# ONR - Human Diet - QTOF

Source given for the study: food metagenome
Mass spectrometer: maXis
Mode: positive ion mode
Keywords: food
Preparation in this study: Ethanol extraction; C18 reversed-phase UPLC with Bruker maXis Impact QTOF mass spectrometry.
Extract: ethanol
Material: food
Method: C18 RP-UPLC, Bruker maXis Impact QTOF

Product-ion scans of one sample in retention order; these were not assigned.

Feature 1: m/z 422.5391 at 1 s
	[98.977:23]
	[112.991:31]
	[131.002:100]
	[149.012:59]
	[285.020:12]
	[415.972:12]

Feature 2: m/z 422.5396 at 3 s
	[98.975:20]
	[131.001:100]
	[149.011:62]
	[167.024:11]
	[329.961:12]
	[393.971:11]

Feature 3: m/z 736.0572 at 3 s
	[115.037:14]
	[131.001:20]
	[149.012:11]
	[167.024:3]
	[377.016:17]
	[386.022:2]
	[477.982:2]
	[602.023:6]
	[622.029:42]
	[623.028:9]
	[624.042:3]
	[643.934:2]
	[644.012:100]
	[645.016:15]

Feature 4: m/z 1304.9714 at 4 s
	[644.008:4]
	[683.955:21]
	[684.967:3]
	[685.945:10]
	[701.961:100]
	[702.969:18]
	[703.960:48]
	[704.961:9]
	[711.963:22]
	[713.903:3]
	[713.964:4]
	[1304.969:18]

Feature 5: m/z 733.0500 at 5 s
	[115.036:10]
	[131.002:29]
	[149.011:4]
	[167.024:3]
	[377.016:18]
	[386.022:6]
	[602.011:4]
	[622.030:51]
	[623.040:8]
	[624.034:3]
	[644.011:100]
	[645.017:11]

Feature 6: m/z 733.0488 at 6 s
	[112.994:3]
	[115.036:5]
	[131.002:14]
	[149.013:12]
	[377.018:12]
	[602.020:4]
	[622.027:33]
	[623.037:5]
	[644.010:100]
	[645.016:9]

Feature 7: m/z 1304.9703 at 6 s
	[644.016:4]
	[683.951:22]
	[684.946:7]
	[685.945:11]
	[701.961:100]
	[702.957:12]
	[703.959:55]
	[711.954:34]
	[712.950:4]
	[713.953:10]
	[1304.972:20]

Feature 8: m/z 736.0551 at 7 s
	[115.037:9]
	[131.002:21]
	[149.011:10]
	[150.019:2]
	[377.017:9]
	[602.023:4]
	[622.030:37]
	[623.033:7]
	[644.010:100]
	[645.014:16]

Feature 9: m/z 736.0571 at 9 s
	[115.036:11]
	[131.002:18]
	[134.996:3]
	[149.012:13]
	[377.018:14]
	[602.027:5]
	[622.029:36]
	[623.032:9]
	[644.010:100]
	[645.014:16]

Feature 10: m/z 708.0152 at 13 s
	[112.895:11]
	[136.939:13]
	[148.941:19]
	[166.951:16]
	[171.016:11]
	[185.033:23]
	[192.998:41]
	[196.877:31]
	[207.012:17]
	[208.973:100]
	[210.973:26]
	[212.851:52]
	[219.027:71]
	[221.028:12]
	[222.988:64]
	[224.988:15]
	[226.909:17]
	[256.986:17]
	[260.947:25]
	[286.928:14]
	[296.066:13]
	[322.969:13]
	[344.904:30]
	[350.912:20]
	[365.108:13]
	[381.076:19]
	[395.013:13]
	[410.982:20]

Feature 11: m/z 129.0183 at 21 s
	[68.998:44]
	[84.045:100]
	[84.081:22]
	[86.095:5]

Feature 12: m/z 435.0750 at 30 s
	[229.032:100]
	[230.036:10]
	[231.036:2]
	[231.083:15]

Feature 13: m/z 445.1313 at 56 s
	[129.055:4]
	[151.038:2]
	[185.045:2]
	[201.007:1]
	[221.064:1]
	[229.070:1]
	[234.988:2]
	[257.074:1]
	[269.035:1]
	[285.087:1]
	[287.056:1]
	[313.088:14]
	[314.094:2]
	[315.064:1]
	[315.103:1]
	[317.086:13]
	[318.091:4]
	[345.025:2]
	[417.139:7]
	[418.136:2]
	[445.133:100]

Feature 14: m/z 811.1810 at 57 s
	[129.058:4]
	[201.008:4]
	[219.017:7]
	[227.024:3]
	[234.070:4]
	[240.059:7]
	[245.033:4]
	[269.036:3]
	[310.079:9]
	[313.090:16]
	[329.054:51]
	[330.059:5]
	[347.065:63]
	[348.069:8]
	[376.103:34]
	[377.107:4]
	[417.073:12]
	[425.070:3]
	[427.031:4]
	[459.083:4]
	[461.096:3]
	[474.127:5]
	[485.061:10]
	[503.070:32]
	[504.073:5]
	[521.081:100]
	[522.086:23]
	[523.086:6]

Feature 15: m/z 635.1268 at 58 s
	[129.055:6]
	[200.983:7]
	[216.008:5]
	[226.999:5]
	[241.988:6]
	[242.996:11]
	[254.021:5]
	[254.998:5]
	[269.011:5]
	[270.016:4]
	[273.005:7]
	[278.996:11]
	[282.018:6]
	[295.997:5]
	[308.020:4]
	[310.013:60]
	[311.019:9]
	[313.092:31]
	[315.107:5]
	[328.027:12]
	[329.051:10]
	[341.084:7]
	[342.083:4]
	[343.034:7]
	[344.021:21]
	[345.027:100]
	[346.029:17]
	[347.131:10]

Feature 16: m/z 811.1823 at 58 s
	[129.053:4]
	[219.019:8]
	[231.055:6]
	[236.995:4]
	[237.028:5]
	[240.058:12]
	[245.035:5]
	[313.090:20]
	[315.069:4]
	[329.056:60]
	[330.057:10]
	[331.053:6]
	[345.023:4]
	[347.065:91]
	[348.069:14]
	[376.101:37]
	[393.034:4]
	[417.071:11]
	[418.075:4]
	[425.069:6]
	[427.026:8]
	[459.081:6]
	[485.061:8]
	[503.068:40]
	[504.075:12]
	[521.081:100]
	[522.083:30]
	[523.079:7]

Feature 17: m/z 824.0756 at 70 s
	[146.060:3]
	[188.070:36]
	[189.073:4]
	[203.052:35]
	[205.098:14]
	[206.101:2]
	[540.003:2]
	[622.028:100]
	[623.034:13]
	[644.010:16]
	[645.018:3]

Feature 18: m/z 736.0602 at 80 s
	[115.036:5]
	[131.003:9]
	[149.015:3]
	[377.016:3]
	[622.025:15]
	[623.026:3]
	[644.010:100]
	[645.011:13]
	[646.004:4]

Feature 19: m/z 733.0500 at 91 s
	[115.034:4]
	[131.001:13]
	[149.013:8]
	[377.014:13]
	[386.021:4]
	[602.016:3]
	[622.034:23]
	[623.025:4]
	[644.009:100]
	[645.012:10]
	[731.220:5]

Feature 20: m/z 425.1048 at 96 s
	[98.976:6]
	[129.054:10]
	[131.001:17]
	[140.072:6]
	[235.057:9]
	[245.040:6]
	[257.011:4]
	[261.129:5]
	[263.052:22]
	[274.981:4]
	[312.081:21]
	[313.090:36]
	[314.092:9]
	[397.113:19]
	[413.978:5]
	[423.182:47]
	[425.104:100]

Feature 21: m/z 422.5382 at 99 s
	[112.991:39]
	[113.026:25]
	[129.055:30]
	[131.003:91]
	[147.044:31]
	[149.012:100]
	[170.994:27]
	[230.987:25]
	[261.139:38]
	[263.051:74]
	[284.936:22]
	[288.000:27]
	[289.058:35]
	[312.084:69]
	[313.091:71]
	[314.096:31]
	[397.108:30]

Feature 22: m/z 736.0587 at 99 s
	[115.036:6]
	[131.003:9]
	[149.014:3]
	[377.018:6]
	[622.029:31]
	[623.031:5]
	[644.010:100]
	[645.010:14]
	[733.243:4]

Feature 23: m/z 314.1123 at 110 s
	[69.071:16]
	[85.026:20]
	[98.976:17]
	[115.074:16]
	[131.002:26]
	[153.021:17]
	[155.069:60]
	[158.996:17]
	[177.009:42]
	[185.043:28]
	[195.030:28]
	[203.053:100]
	[213.044:39]
	[231.049:24]
	[249.066:16]

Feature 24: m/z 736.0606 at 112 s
	[115.036:12]
	[131.002:17]
	[149.011:7]
	[167.024:4]
	[377.019:8]
	[602.025:3]
	[622.025:30]
	[623.037:3]
	[644.012:100]
	[645.013:18]
	[646.005:4]

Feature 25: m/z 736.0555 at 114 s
	[112.990:2]
	[115.038:9]
	[131.002:6]
	[149.013:3]
	[377.018:4]
	[622.028:17]
	[623.030:4]
	[644.009:100]
	[645.016:15]
	[646.017:4]

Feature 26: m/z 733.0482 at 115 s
	[115.037:17]
	[131.002:16]
	[149.014:4]
	[167.025:3]
	[377.012:6]
	[602.018:4]
	[622.029:39]
	[623.031:4]
	[644.010:100]
	[645.007:13]
	[646.017:3]
	[731.232:8]

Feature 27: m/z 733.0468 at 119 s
	[115.036:15]
	[131.001:17]
	[149.013:9]
	[377.020:8]
	[602.026:5]
	[622.027:36]
	[623.031:8]
	[644.011:100]
	[645.010:14]
	[731.215:9]

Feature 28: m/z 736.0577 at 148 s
	[115.037:15]
	[131.000:11]
	[134.992:3]
	[139.039:4]
	[149.012:7]
	[367.017:3]
	[377.015:7]
	[602.027:3]
	[622.026:32]
	[623.042:4]
	[644.009:100]
	[645.018:12]

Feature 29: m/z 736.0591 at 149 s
	[100.994:2]
	[115.038:9]
	[131.002:21]
	[149.012:7]
	[377.015:9]
	[582.017:2]
	[602.027:3]
	[622.027:31]
	[623.037:6]
	[644.010:100]
	[645.009:14]

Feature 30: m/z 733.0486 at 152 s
	[115.037:14]
	[131.000:9]
	[377.020:8]
	[602.020:6]
	[622.025:18]
	[623.030:6]
	[644.009:100]
	[645.018:7]
	[731.231:3]

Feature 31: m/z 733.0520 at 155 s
	[115.037:16]
	[131.004:8]
	[139.038:3]
	[149.012:9]
	[377.015:13]
	[622.033:27]
	[623.048:4]
	[624.035:4]
	[644.009:100]
	[645.015:6]
	[731.214:12]

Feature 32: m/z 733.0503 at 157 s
	[115.036:14]
	[131.002:7]
	[149.011:9]
	[377.018:10]
	[602.041:7]
	[622.029:33]
	[623.027:4]
	[644.011:100]
	[645.006:11]
	[731.228:7]

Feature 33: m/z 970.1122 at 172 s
	[185.043:12]
	[187.036:3]
	[349.090:100]
	[350.093:16]

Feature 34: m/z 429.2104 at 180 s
	[86.098:1]
	[119.052:2]
	[131.050:10]
	[147.044:9]
	[202.981:3]
	[234.992:1]
	[249.147:2]
	[260.983:2]
	[271.060:16]
	[272.983:1]
	[345.010:2]
	[371.174:1]
	[429.210:100]

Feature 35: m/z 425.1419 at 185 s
	[98.974:1]
	[129.050:2]
	[131.002:7]
	[136.077:1]
	[139.037:3]
	[149.014:1]
	[151.036:1]
	[158.993:1]
	[163.026:1]
	[166.065:2]
	[167.019:2]
	[173.018:2]
	[193.031:1]
	[197.029:5]
	[219.023:1]
	[227.048:1]
	[257.023:1]
	[271.067:1]
	[293.104:4]
	[294.102:2]
	[302.074:1]
	[317.051:2]
	[425.142:100]

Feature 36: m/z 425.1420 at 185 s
	[81.035:1]
	[104.987:1]
	[112.990:1]
	[129.054:4]
	[131.003:5]
	[139.036:3]
	[143.001:1]
	[149.014:2]
	[151.041:2]
	[166.060:1]
	[185.015:1]
	[197.031:3]
	[199.027:1]
	[293.099:5]
	[294.103:1]
	[335.057:1]
	[425.142:100]

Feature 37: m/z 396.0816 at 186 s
	[98.975:2]
	[129.055:17]
	[150.030:5]
	[151.037:29]
	[167.001:5]
	[167.033:3]
	[179.032:5]
	[185.013:4]
	[185.044:4]
	[201.006:8]
	[219.020:6]
	[227.052:11]
	[237.029:5]
	[271.043:13]
	[285.095:2]
	[295.077:2]
	[313.090:42]
	[314.095:5]
	[327.106:5]
	[329.055:8]
	[337.093:2]
	[347.065:4]
	[355.100:100]
	[356.105:8]

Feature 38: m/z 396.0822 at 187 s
	[129.056:11]
	[129.104:4]
	[131.002:4]
	[150.030:11]
	[151.037:25]
	[167.003:4]
	[185.042:4]
	[198.084:3]
	[201.007:4]
	[227.056:9]
	[234.127:2]
	[237.028:2]
	[269.035:2]
	[271.046:16]
	[285.100:2]
	[287.051:2]
	[313.088:49]
	[314.094:6]
	[327.106:4]
	[329.056:3]
	[337.096:3]
	[355.101:100]
	[356.104:4]
	[371.095:3]

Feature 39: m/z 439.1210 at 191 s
	[120.081:11]
	[123.043:13]
	[129.105:10]
	[185.042:20]
	[202.060:17]
	[218.049:10]
	[305.155:10]
	[317.086:100]
	[318.087:11]
	[437.192:12]

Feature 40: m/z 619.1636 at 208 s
	[125.991:4]
	[269.938:4]
	[287.948:3]
	[289.945:8]
	[290.927:5]
	[291.939:4]
	[293.041:3]
	[331.955:10]
	[333.949:4]
	[351.960:7]
	[352.946:4]
	[353.954:5]
	[373.965:4]
	[393.970:19]
	[395.967:5]
	[413.978:14]
	[415.974:13]
	[416.958:3]
	[455.987:18]
	[457.983:5]
	[475.994:23]
	[477.990:40]
	[478.982:4]
	[540.006:100]
	[541.009:8]
	[558.016:31]
	[601.153:5]
	[619.165:8]

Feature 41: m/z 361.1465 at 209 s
	[107.048:14]
	[119.050:10]
	[129.072:11]
	[131.049:11]
	[137.060:78]
	[147.045:10]
	[149.059:11]
	[151.075:56]
	[157.066:10]
	[161.060:100]
	[161.095:32]
	[162.064:11]
	[163.076:31]
	[175.075:15]
	[189.091:79]
	[190.093:10]
	[191.070:8]
	[195.080:13]
	[207.101:14]
	[225.091:14]
	[227.107:23]
	[228.109:9]
	[253.087:15]
	[253.124:23]
	[255.103:15]
	[285.111:16]
	[287.126:19]
	[315.138:17]

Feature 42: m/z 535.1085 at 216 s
	[277.036:6]
	[287.056:100]
	[288.059:18]
	[289.058:2]
	[303.015:3]
	[532.185:11]
	[533.186:2]

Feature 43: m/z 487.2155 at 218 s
	[131.049:7]
	[136.072:6]
	[139.041:4]
	[173.126:5]
	[207.025:4]
	[225.048:4]
	[255.014:4]
	[263.024:4]
	[310.044:5]
	[327.046:11]
	[333.080:78]
	[334.082:21]
	[335.095:67]
	[336.098:10]
	[487.212:100]

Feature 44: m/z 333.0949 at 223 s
	[85.030:3]
	[86.097:4]
	[98.976:5]
	[119.049:4]
	[123.045:4]
	[137.062:9]
	[149.059:3]
	[151.076:3]
	[167.087:4]
	[168.039:3]
	[169.089:4]
	[171.000:3]
	[171.041:100]
	[172.044:11]
	[173.126:3]
	[185.042:38]
	[195.083:4]
	[219.019:3]
	[241.040:4]
	[333.092:8]

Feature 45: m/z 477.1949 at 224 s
	[109.033:6]
	[129.102:6]
	[136.078:4]
	[143.033:5]
	[147.044:6]
	[148.074:5]
	[162.055:7]
	[165.054:5]
	[166.086:5]
	[185.043:7]
	[240.089:6]
	[271.059:8]
	[283.058:5]
	[297.075:13]
	[333.081:5]
	[335.089:5]
	[355.080:5]
	[385.085:6]
	[389.142:7]
	[439.100:5]
	[457.108:7]
	[475.122:59]
	[475.205:12]
	[475.245:7]
	[477.193:100]

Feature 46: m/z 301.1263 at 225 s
	[98.976:12]
	[110.072:5]
	[110.974:5]
	[124.991:4]
	[137.061:12]
	[138.063:5]
	[145.031:5]
	[160.988:7]
	[173.020:7]
	[185.042:67]
	[189.090:7]
	[191.034:9]
	[201.018:32]
	[203.038:9]
	[217.012:8]
	[219.024:8]
	[227.087:6]
	[229.013:22]
	[231.029:15]
	[241.012:14]
	[247.025:29]
	[257.009:91]
	[259.026:12]
	[275.020:100]
	[276.022:14]
	[285.003:85]
	[286.005:7]
	[301.125:27]

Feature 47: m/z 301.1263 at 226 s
	[98.975:8]
	[110.976:6]
	[137.059:19]
	[143.002:5]
	[145.027:6]
	[147.042:6]
	[163.035:6]
	[173.025:9]
	[185.041:22]
	[191.031:6]
	[201.017:25]
	[202.104:7]
	[203.033:7]
	[213.020:5]
	[217.014:7]
	[219.031:7]
	[229.012:40]
	[231.030:17]
	[241.011:6]
	[247.025:20]
	[257.009:100]
	[258.011:7]
	[259.027:10]
	[275.018:72]
	[276.021:14]
	[285.001:42]
	[286.009:8]
	[301.126:13]

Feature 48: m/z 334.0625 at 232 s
	[102.968:3]
	[110.071:3]
	[137.061:3]
	[149.133:4]
	[171.041:21]
	[172.047:4]
	[185.042:100]
	[186.046:10]

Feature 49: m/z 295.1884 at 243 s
	[81.036:5]
	[97.029:15]
	[98.974:7]
	[103.055:41]
	[109.028:4]
	[112.989:4]
	[131.049:100]
	[132.052:7]
	[159.080:4]
	[170.994:5]
	[177.006:5]
	[201.006:7]
	[219.021:5]
	[261.036:4]
	[295.189:48]

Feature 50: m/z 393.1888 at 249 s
	[133.098:5]
	[250.038:5]
	[327.500:7]
	[393.189:100]

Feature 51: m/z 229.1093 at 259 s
	[79.054:4]
	[80.057:3]
	[81.071:8]
	[84.961:3]
	[91.054:5]
	[95.087:3]
	[98.976:100]
	[99.981:3]
	[105.044:3]
	[105.071:7]
	[107.084:11]
	[110.975:15]
	[116.985:21]
	[117.070:3]
	[121.102:3]
	[124.992:4]
	[127.007:3]
	[128.987:7]
	[134.995:4]
	[135.115:3]
	[141.021:4]
	[145.016:4]
	[151.038:3]
	[157.089:4]
	[158.997:10]
	[179.075:6]
	[197.085:8]
	[215.094:4]
